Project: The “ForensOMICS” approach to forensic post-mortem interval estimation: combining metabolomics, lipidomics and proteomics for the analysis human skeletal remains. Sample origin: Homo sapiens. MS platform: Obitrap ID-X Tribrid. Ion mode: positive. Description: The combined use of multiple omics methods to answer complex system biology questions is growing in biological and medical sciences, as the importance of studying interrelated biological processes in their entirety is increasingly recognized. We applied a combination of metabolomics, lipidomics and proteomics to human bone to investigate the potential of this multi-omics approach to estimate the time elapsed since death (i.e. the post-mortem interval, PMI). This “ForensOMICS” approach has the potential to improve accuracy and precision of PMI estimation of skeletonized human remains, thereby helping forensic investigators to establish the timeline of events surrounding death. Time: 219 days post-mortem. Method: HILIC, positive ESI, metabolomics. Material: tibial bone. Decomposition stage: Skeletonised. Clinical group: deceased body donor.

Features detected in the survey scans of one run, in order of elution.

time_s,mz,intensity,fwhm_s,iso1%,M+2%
164,155.1537,2.0e5,6,-,-
164,176.0699,1.5e5,3,-,-
164,153.1380,1.2e5,7,-,-
164,223.1797,1.0e5,3,-,-
164,228.1373,7.5e4,2,-,-
164,110.0596,7.2e4,4,-,-
164,267.2058,5.6e4,8,-,-
164,175.0860,4.6e4,3,-,-
164,543.3384,4.3e4,10,-,-
164,280.0957,4.0e4,5,-,-
164,180.1014,3.9e4,2,-,-
164,892.5384,3.8e4,9,-,-
164,314.2678,3.6e4,5,-,-
164,483.4070,3.5e4,6,-,-
164,228.1949,3.3e4,5,-,-
164,672.4084,3.1e4,4,-,-
166,123.0548,2.2e5,3,-,-
166,170.9692,1.9e5,4,-,-
166,215.0477,8.2e4,3,-,-
166,149.0227,7.5e4,42,-,-
166,270.1439,6.1e4,3,-,-
166,328.2655,5.9e4,19,-,-
166,349.2475,5.3e4,3,-,-
166,539.7164,5.2e4,7,-,-
166,298.1387,4.8e4,6,-,-
166,203.0804,4.2e4,6,-,-
166,204.1375,4.0e4,8,-,-
166,331.0009,3.0e4,9,-,-
166,318.9495,1.1e5,3,-,-
166,108.0803,5.7e4,3,-,-
166,184.1114,5.0e4,4,-,-
167,272.2575,9.8e4,4,-,-
167,646.9687,6.4e4,7,-,-
167,274.1177,5.9e4,2,-,-
167,666.1286,4.4e4,8,-,-
167,340.2838,4.2e4,4,-,-
167,641.9037,3.8e4,3,-,-
167,209.1278,3.7e4,5,-,-
167,887.6084,3.7e4,6,-,-
167,815.0748,3.6e4,4,-,-
167,153.0653,3.4e4,5,-,-
167,225.1590,3.1e4,3,-,-
167,227.1381,9.8e4,7,-,-
167,418.3672,9.6e4,4,44,-
167,252.1585,7.1e4,4,-,-
167,607.7617,6.1e4,26,-,-
167,645.8813,4.2e4,3,-,-
167,837.0882,3.6e4,5,-,-
168,624.9554,3.8e4,2,-,-
168,290.2063,1.1e5,5,-,-
168,167.1060,9.0e4,7,-,-
168,431.3106,6.1e4,3,-,-
168,285.2275,4.3e4,2,-,-
169,449.6230,1.3e5,5,64,-
169,255.0940,1.2e5,3,-,-
169,195.1484,7.2e4,4,-,-
169,427.3884,7.0e4,4,-,-
169,444.2800,5.1e4,8,-,-
170,267.1305,2.3e5,4,-,-
170,208.1071,1.8e5,3,-,-
170,303.2015,1.8e5,4,-,-
170,173.4599,1.7e5,3,-,-
170,164.0923,1.4e5,4,-,-
170,506.3907,1.2e5,3,-,-
170,721.5044,1.1e5,20,-,-
170,949.7195,1.1e5,6,-,-
170,473.2979,1.0e5,6,102,-
170,458.6230,9.8e4,6,68,-
170,206.1379,7.7e4,4,-,-
170,733.4603,6.9e4,5,-,-
170,188.0810,6.2e4,3,-,-
170,147.0910,6.1e4,3,-,-
170,177.0650,5.7e4,4,-,-
170,184.9848,5.7e4,30,-,-
170,757.0328,5.5e4,7,-,-
170,665.7945,5.3e4,17,-,-
170,194.1531,4.8e4,3,-,-
170,902.6247,4.5e4,13,-,-
170,680.8036,4.3e4,4,-,-
170,711.9201,4.1e4,4,-,-
170,350.3257,4.1e4,23,-,-
170,669.7524,4.1e4,6,-,-
170,936.5659,3.9e4,6,-,-
170,284.1774,3.7e4,8,-,-
170,289.2361,3.5e4,8,-,-
170,578.7454,3.4e4,9,-,-
170,149.0955,3.4e4,6,-,-
170,626.7302,2.9e4,5,-,-
170,125.0703,2.0e5,4,-,-
170,494.6517,1.4e5,5,-,-
170,597.7489,8.9e4,5,-,-
170,384.2951,7.0e4,5,-,-
170,346.2762,6.2e4,17,-,-
170,297.2411,6.0e4,6,-,-
170,363.3094,4.0e4,8,-,-
170,114.0657,3.6e4,6,-,-
170,211.1068,3.1e4,6,-,-
170,186.2209,3.1e4,7,-,-
171,135.0547,7.8e4,4,-,-
171,711.4498,2.9e4,4,-,-
172,502.6483,9.1e4,6,78,-
172,487.9737,7.4e4,6,104,-
172,138.0544,6.1e4,4,-,-
172,924.1381,4.5e4,8,-,-
172,162.1271,4.5e4,4,-,-
172,735.0198,4.1e4,5,-,-
172,729.9561,3.7e4,4,-,-
172,260.1635,3.1e4,8,-,-
172,216.0871,1.6e5,4,-,-
172,253.1901,9.5e4,12,-,-
172,722.5076,5.9e4,24,-,-
172,212.1749,4.2e4,4,-,-
172,733.9333,3.7e4,5,-,-
172,167.0808,3.4e4,4,-,-
172,716.4340,3.3e4,4,-,-
173,844.5846,3.1e4,5,-,-
174,553.3529,1.7e5,6,-,-
174,821.0126,1.3e5,6,-,-
174,517.3238,7.2e4,5,67,-
174,209.1640,6.2e4,5,-,-
174,668.9818,4.4e4,5,-,-
174,379.2481,4.0e4,12,-,-
174,243.1481,3.4e4,2,-,-
174,767.4847,3.1e4,4,-,-
174,519.0407,3.1e4,5,-,-
174,568.0282,1.5e5,6,-,-
174,147.0910,7.8e4,4,-,-
174,231.0966,5.3e4,3,-,-
174,222.1228,5.2e4,4,-,-
174,531.9989,5.0e4,5,150,-
175,253.0785,6.0e4,4,-,-
175,129.1381,1.2e5,5,-,-
175,232.0958,1.1e5,5,-,-
175,399.3573,8.4e4,4,-,-
175,352.2507,6.7e4,4,-,-
176,124.0387,1.2e5,2,-,-
177,220.1170,8.4e4,5,-,-
177,279.1581,3.8e4,97,-,-
177,521.7709,3.8e4,7,-,-
177,930.0745,2.0e5,7,68,-
177,175.1222,1.6e5,5,-,-
177,305.1559,1.5e5,3,-,-
177,349.1823,1.4e5,3,-,-
177,879.6096,1.4e5,4,-,-
177,393.2088,1.2e5,5,-,-
177,453.7837,1.1e5,2,-,-
177,139.0860,1.1e5,3,-,-
177,568.3984,1.1e5,2,-,-
177,471.7943,9.9e4,15,-,-
177,697.4389,8.4e4,3,-,-
177,437.2347,8.4e4,6,-,-
177,177.1378,7.7e4,5,-,-
177,556.4403,7.3e4,4,-,-
177,685.5630,7.0e4,2,-,-
177,713.0070,6.7e4,4,-,-
177,888.1080,6.2e4,4,-,-
177,445.7888,5.9e4,11,-,-
177,155.0809,5.8e4,3,-,-
177,945.6496,5.6e4,9,-,-
177,261.1298,5.0e4,9,-,-
177,275.1743,5.0e4,5,-,-
177,666.4662,5.0e4,12,-,-
177,627.0995,4.9e4,3,-,-
177,492.8148,4.8e4,11,-,-
177,741.4648,4.8e4,6,-,-
177,527.4342,4.4e4,5,-,-
177,151.0860,4.0e4,4,-,-
177,386.2380,4.0e4,6,-,-
177,628.3813,3.6e4,6,-,-
177,178.1331,3.5e4,6,-,-
177,333.2988,3.5e4,13,-,-
177,892.5390,3.5e4,5,-,-
178,173.4593,1.2e5,6,-,-
178,166.0856,6.9e4,8,-,-
178,277.1901,4.9e4,11,-,-
178,489.8147,4.5e4,12,-,-
178,160.0962,1.5e5,4,-,-
178,181.1328,1.3e5,4,-,-
178,583.0376,6.7e4,4,-,-
178,173.1066,5.0e4,8,-,-
179,226.1218,9.4e4,4,-,-
179,229.1327,6.3e4,4,-,-
180,282.0751,1.9e5,5,-,-
180,244.2261,5.2e4,4,-,-
180,670.7563,3.8e4,8,-,-
181,684.4283,1.2e5,5,182,-
181,376.3205,1.2e5,4,-,-
181,163.1224,9.9e4,5,-,-
181,302.1740,7.9e4,4,-,-
181,506.8238,4.1e4,4,-,-
181,199.1070,4.0e4,9,-,-
181,139.9873,3.6e4,25,-,-
181,110.0595,3.6e4,13,-,-
181,187.1220,3.5e4,6,-,-
181,195.1485,3.3e4,4,-,-
181,501.3812,3.2e4,16,-,-
181,837.0898,3.1e4,5,-,-
181,816.6380,2.1e5,5,-,-
181,239.1745,2.1e5,4,21,-
181,929.5733,2.0e5,6,-,-
181,951.5867,1.9e5,5,59,-
181,669.7533,1.6e5,5,125,-
181,749.0357,1.6e5,3,-,-
181,214.1218,1.5e5,4,-,-
181,626.7298,1.4e5,6,-,-
181,583.4078,1.1e5,3,-,-
181,568.7330,1.1e5,10,-,-
181,512.4142,9.9e4,2,-,-
181,973.6000,9.6e4,4,112,-
181,552.4819,9.4e4,4,-,-
181,866.0950,8.8e4,4,-,-
181,902.1247,8.7e4,6,-,-
181,793.0624,8.6e4,4,-,-
181,217.1043,8.5e4,3,-,-
181,253.1151,8.1e4,6,-,-
181,622.4396,7.6e4,5,-,-
181,996.1144,7.4e4,4,-,-
181,602.9418,7.0e4,5,-,-
181,377.3251,7.0e4,7,-,-
181,965.7148,6.3e4,11,-,-
181,923.6358,6.2e4,5,-,-
181,804.4858,6.0e4,8,-,-
181,514.3888,5.8e4,13,-,-
181,550.9187,5.6e4,7,-,-
181,228.1586,5.5e4,3,-,-
181,612.7589,5.3e4,15,-,-
181,198.1270,5.3e4,3,-,-
181,525.0410,5.3e4,4,-,-
181,822.5715,5.0e4,6,-,-
181,474.2896,4.4e4,4,-,-
181,197.1641,4.1e4,6,-,-
181,624.9552,3.9e4,11,-,-
181,757.0329,3.7e4,11,-,-
181,862.6710,3.7e4,5,-,-
181,462.2904,3.6e4,2,-,-
181,484.3790,3.6e4,4,-,-
181,528.8359,3.3e4,6,-,-
182,699.1038,5.6e4,6,110,-
182,597.7487,9.6e4,5,83,-
182,519.0408,5.9e4,3,-,-
182,714.1138,5.9e4,5,-,-
182,716.4342,5.4e4,9,-,-
182,597.5110,4.5e4,8,-,-
182,569.0676,4.4e4,5,-,-
182,967.6593,4.1e4,5,-,-
182,848.5125,3.9e4,12,-,-
182,146.1534,3.8e4,2,-,-
182,540.0939,3.0e4,5,-,-
183,529.0873,4.7e4,11,-,-
183,418.2639,3.3e4,4,-,-
183,242.2104,3.0e4,5,-,-
184,371.3264,1.0e5,5,26,-
184,156.1126,7.0e4,5,-,-
184,202.1794,4.4e4,5,-,-
184,180.1376,3.2e4,5,-,-
185,340.2587,1.2e5,4,-,-
185,201.1379,1.0e5,5,-,-
185,203.1172,1.3e5,4,-,-
186,154.0969,1.0e5,4,-,-
186,464.3722,7.5e4,4,-,-
186,216.1488,5.6e4,4,-,-
186,251.1745,5.4e4,14,-,-
186,300.1545,4.8e4,4,-,-
186,280.0957,4.0e4,29,-,-
187,578.3362,2.1e5,4,30,-
187,211.1069,1.6e5,5,-,-
187,151.1224,1.6e5,4,-,-
187,136.1116,1.4e5,4,-,-
187,622.3623,1.3e5,5,26,-
187,666.3884,1.1e5,4,35,-
187,167.0809,9.4e4,4,-,-
187,173.4589,8.9e4,4,-,-
187,224.1020,7.0e4,4,-,-
187,710.4144,6.2e4,6,45,-
187,181.1077,5.4e4,3,-,-
187,124.0752,5.2e4,8,-,-
187,180.1012,4.9e4,7,-,-
187,420.3182,4.8e4,9,-,-
187,261.1588,4.5e4,5,-,-
187,754.4398,4.4e4,5,-,-
187,140.0701,4.3e4,5,-,-
187,175.1224,4.0e4,2,-,-
187,112.0752,3.9e4,3,-,-
187,169.0965,3.5e4,5,-,-
187,213.1226,3.4e4,8,-,-
187,155.0809,3.3e4,4,-,-
187,331.0010,3.0e4,25,-,-
187,172.0961,1.1e5,5,-,-
187,190.1066,6.3e4,4,-,-
187,122.0708,4.9e4,5,-,-
187,153.0652,3.7e4,6,-,-
187,120.0650,3.7e4,4,-,-
187,226.1793,3.1e4,9,-,-
187,539.7162,2.9e4,4,-,-
188,192.1376,1.1e5,13,-,-
188,159.0911,5.9e4,5,-,-
188,214.1794,4.5e4,5,-,-
188,248.0908,4.3e4,3,-,-
188,110.0595,4.3e4,5,-,-
188,181.1328,4.5e4,8,-,-
188,364.1568,3.6e4,3,-,-
188,205.1327,3.5e4,5,-,-
188,140.1428,3.1e4,4,-,-
188,200.1062,2.9e4,3,-,-
189,178.1219,6.1e4,31,-,-
189,452.2768,6.0e4,5,37,-
189,107.9663,5.6e4,13,-,-
189,408.2510,5.0e4,8,-,-
189,284.1231,4.8e4,5,-,-
189,243.1330,3.7e4,6,-,-
189,111.0548,3.6e4,4,-,-
189,414.3207,3.3e4,8,-,-
189,172.1519,3.0e4,13,-,-
189,269.1234,1.2e5,4,-,-
189,173.4602,8.1e4,2,-,-
189,159.0758,6.7e4,4,-,-
189,338.2903,6.6e4,4,-,-
189,430.2635,6.6e4,11,30,-
189,474.2895,5.7e4,8,58,-
189,265.1284,4.1e4,4,-,-
189,115.0861,3.8e4,5,-,-
189,168.0648,3.8e4,5,-,-
190,115.1224,2.1e5,4,-,-
190,419.3148,1.6e5,10,-,-
190,122.0959,1.3e5,9,-,-
190,244.1434,3.7e4,3,-,-
190,209.0912,3.2e4,6,-,-
191,130.1333,1.1e5,5,-,-
191,227.1018,3.7e4,5,-,-
191,123.9639,3.6e4,11,-,-
191,222.1480,3.0e4,9,-,-
191,496.3028,6.1e4,9,-,-
192,297.2274,1.8e5,5,-,-
192,195.1485,1.1e5,4,-,-
192,128.1429,2.0e5,4,-,-
192,578.1867,7.1e4,3,-,-
192,178.0775,6.8e4,2,-,-
192,418.1440,5.9e4,5,-,-
192,193.1328,4.9e4,11,-,-
192,203.9704,4.2e4,10,-,-
192,219.1331,2.9e4,2,-,-
193,201.9750,9.9e4,10,-,-
193,218.0804,6.4e4,5,-,-
193,157.0966,3.5e4,4,-,-
193,279.2309,3.3e4,13,-,-
193,391.2837,3.3e4,10,-,-
194,385.2065,3.8e4,6,-,-
194,227.2110,3.6e4,3,-,-
194,167.1173,2.1e5,4,-,-
194,270.2167,7.3e4,5,-,-
194,348.2890,5.6e4,4,-,-
194,245.1852,4.3e4,3,-,-
194,264.1585,4.2e4,5,-,-
194,187.1070,4.2e4,4,-,-
194,518.3154,3.9e4,14,53,-
195,341.1799,1.3e5,5,-,-
195,464.3721,5.8e4,3,-,-
195,260.1173,5.6e4,4,-,-
195,228.1335,3.2e4,5,-,-
196,386.2379,1.0e5,4,-,-
196,123.0912,8.9e4,9,-,-
196,562.3412,8.1e4,5,49,-
196,267.0577,5.8e4,5,-,-
196,352.2312,5.6e4,3,-,-
196,640.7367,5.5e4,5,-,-
196,680.8038,5.3e4,5,-,-
196,519.0405,5.2e4,15,-,-
196,232.0822,4.9e4,5,-,-
196,214.1178,4.7e4,5,-,-
196,864.0356,4.5e4,11,-,-
196,176.1176,3.8e4,7,-,-
196,297.2414,3.5e4,36,-,-
196,909.6203,3.3e4,3,-,-
196,626.3959,3.3e4,5,-,-
196,886.0493,3.2e4,8,-,-
196,540.3287,4.5e4,8,-,-
197,236.0997,1.1e5,5,-,-
197,197.0914,9.7e4,6,-,-
198,169.0965,5.2e4,6,-,-
198,180.0107,5.2e4,5,-,-
198,836.0847,2.3e5,15,-,-
198,948.7161,2.2e5,5,-,-
198,734.5191,1.9e5,7,-,-
198,342.2115,1.7e5,5,-,-
198,684.5597,1.6e5,13,-,-
198,178.0717,1.6e5,3,-,-
198,164.1176,1.5e5,5,-,-
198,183.1597,1.5e5,5,-,-
198,173.4599,1.4e5,5,-,-
198,905.6932,1.3e5,12,44,-
198,394.3517,1.2e5,13,-,-
198,508.4556,1.2e5,5,17,-
198,568.3983,1.2e5,2,-,-
198,185.1066,1.2e5,3,-,-
198,727.0225,1.2e5,12,-,-
198,775.4819,1.2e5,4,-,-
198,363.1617,1.1e5,5,-,-
198,709.9450,1.0e5,5,-,-
198,594.9445,9.9e4,6,-,-
198,506.3911,9.8e4,20,-,-
